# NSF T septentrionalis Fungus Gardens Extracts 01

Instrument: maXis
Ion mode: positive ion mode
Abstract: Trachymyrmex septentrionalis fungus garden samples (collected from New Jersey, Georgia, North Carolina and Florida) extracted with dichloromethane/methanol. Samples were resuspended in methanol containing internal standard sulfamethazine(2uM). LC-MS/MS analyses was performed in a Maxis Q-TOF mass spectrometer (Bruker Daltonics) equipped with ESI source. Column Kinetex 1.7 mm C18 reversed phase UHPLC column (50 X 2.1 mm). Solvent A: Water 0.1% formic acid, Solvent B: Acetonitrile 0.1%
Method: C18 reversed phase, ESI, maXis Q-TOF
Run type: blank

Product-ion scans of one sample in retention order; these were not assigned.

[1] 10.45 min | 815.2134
strong (>30%): 355.0698 299.0616 239.0948 285.0090
medium (5-30%): 359.0269 356.0721 357.0695 415.0347 300.0608 225.0427 221.0831 281.0525 341.0155 416.0334 301.0581 266.9976 344.9757 360.0288 240.0943 342.0193 373.0843 400.9866 303.0224 418.9982 241.0930 429.0874 535.2671 282.0468
weak (<5%): 287.0063 475.0099 339.0353 286.0081 268.0033 361.0253 401.9811 417.0359

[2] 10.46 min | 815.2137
strong (>30%): 355.0691 299.0610 239.0952
medium (5-30%): 356.0675 285.0091 359.0276 281.0519 357.0659 225.0436 415.0347 300.0616 240.0947 221.0849 360.0295 418.9942 344.9760 286.0108 341.0185 303.0166 266.9999 373.0833 282.0535 301.0572 416.0353 417.0312 342.0160
weak (<5%): 326.9619 429.0949 400.9869 287.0061 535.2604 361.0266 358.0606 419.9963 420.9848 304.0207

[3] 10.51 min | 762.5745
strong (>30%): 704.6141 705.6176 355.0739
medium (5-30%): 356.0729 184.0673 357.0739 706.6303 266.9984 225.0439 285.0088 223.0640 227.0194 760.5599 359.0281 299.0627 690.5757 430.0930 213.1604 359.0808 343.0191 228.0199 425.3764 285.2652 361.0355 470.2932 460.2902 433.0124 423.3608 268.1940 189.1142 281.0626 230.9864 297.9390 358.0703 360.0379 394.1760

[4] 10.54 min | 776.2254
strong (>30%): 693.9936 355.0705 223.0646 299.0581 281.0485
medium (5-30%): 184.0751 695.0007 359.0344 360.0300 356.0668 357.0633 704.6054 373.0804 341.0241 354.1940 430.0941 466.3242 344.9782 262.0588 285.0025 722.5476 300.0662 371.1144 225.0412 705.6214 773.5658 667.4752 179.1031 342.9825 512.3656 659.5295 534.9625 739.5271 286.0170 189.1636 283.2356

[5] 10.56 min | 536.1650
strong (>30%): 299.0612 281.0502
medium (5-30%): 300.0609 344.9753 415.0379 301.0576 416.0384 326.9662 282.0522 225.0421 239.0949 345.9760 283.0421 359.0320 341.0226 360.0255 221.0846
weak (<5%): 327.9634 302.0629 266.9998 223.0635 282.2787

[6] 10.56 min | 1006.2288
strong (>30%): 355.0694 1006.2236 356.0699 357.0686 429.0874 430.0903
medium (5-30%): 299.0613 431.0851 371.1014 432.0915 361.0306 301.0568 373.0937 359.0259 358.0644 225.0433 360.0277 281.0490 359.0677 372.1091 223.0645 300.0676 341.0202 285.0121 447.1203 224.0617 286.0030 505.1027 417.0358 374.1059 298.0832 227.0419
weak (<5%): 297.0822 448.1116 506.1175 507.1024

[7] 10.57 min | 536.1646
strong (>30%): 299.0612 281.0508
medium (5-30%): 344.9761 300.0617 415.0359 301.0589 359.0286 326.9648 239.0943 282.0519 225.0427 341.0174 345.9769 283.0433 223.0630 416.0353
weak (<5%): 221.0852 346.9741 417.0332

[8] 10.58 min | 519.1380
strong (>30%): 299.0615 281.0519 300.0581
medium (5-30%): 344.9766 301.0605 282.0511 326.9646 359.0258 283.0380 239.0965 415.0357 265.0216 225.0421 284.0252 360.0340
weak (<5%): 223.0608 361.0216 346.9776 341.0172 267.0038 329.9715 328.9747 345.9772 285.0119

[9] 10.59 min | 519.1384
strong (>30%): 299.0607 344.9760 281.0514
medium (5-30%): 300.0633 225.0448 326.9657 283.0293 345.9809 301.0613 328.9619 282.0524 346.9812 327.9670 359.0309 341.0139
weak (<5%): 207.0321 284.0308 266.9985 226.0412 265.0225 285.0228 399.0014 416.0393

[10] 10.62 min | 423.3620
strong (>30%): 423.3570
medium (5-30%): 285.2288 405.3526 215.1768 245.1890 202.0451 283.2086 367.3043 246.2248 252.9739 191.1815 242.2001 286.2364 420.2216 241.1957 281.2264 311.3140 175.1147 406.3614 336.2865 194.0556 339.2658
weak (<5%): 233.1803 354.2950 255.2043 327.2641 309.2552 353.2894 269.2351 270.2205 363.3062 421.2107 379.3441 213.0740

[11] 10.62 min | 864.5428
strong (>30%): 701.5811 679.6049 680.6036 702.5936
medium (5-30%): 681.6061 423.3661 720.5246 445.3392 464.3625 703.5759 705.4985 704.5953 682.6239 178.1193 415.0186 355.0731
weak (<5%): 203.1244 429.0941 697.3788 463.3474 299.0614 694.5588 371.0667 689.4505 681.6750 861.7148 345.9746 724.5928 450.2074 584.4747 706.4960 327.0662 621.4070 812.7972 589.2117 391.1710

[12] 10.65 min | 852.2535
strong (>30%): 808.0022 355.0685
medium (5-30%): 809.0057 359.0297 299.0652 341.0125 285.0079 810.0093 430.0889 415.0345 429.0918 281.0500 360.0268 356.0648 225.0465 423.3618 701.5903 416.0353 357.0799 418.9918
weak (<5%): 342.0175 549.0339 375.0992 442.3721 371.1228 679.4422 432.0825 282.0444 339.0456 563.0663 850.6787 550.0079 640.1046 207.0259 268.0182 702.5957
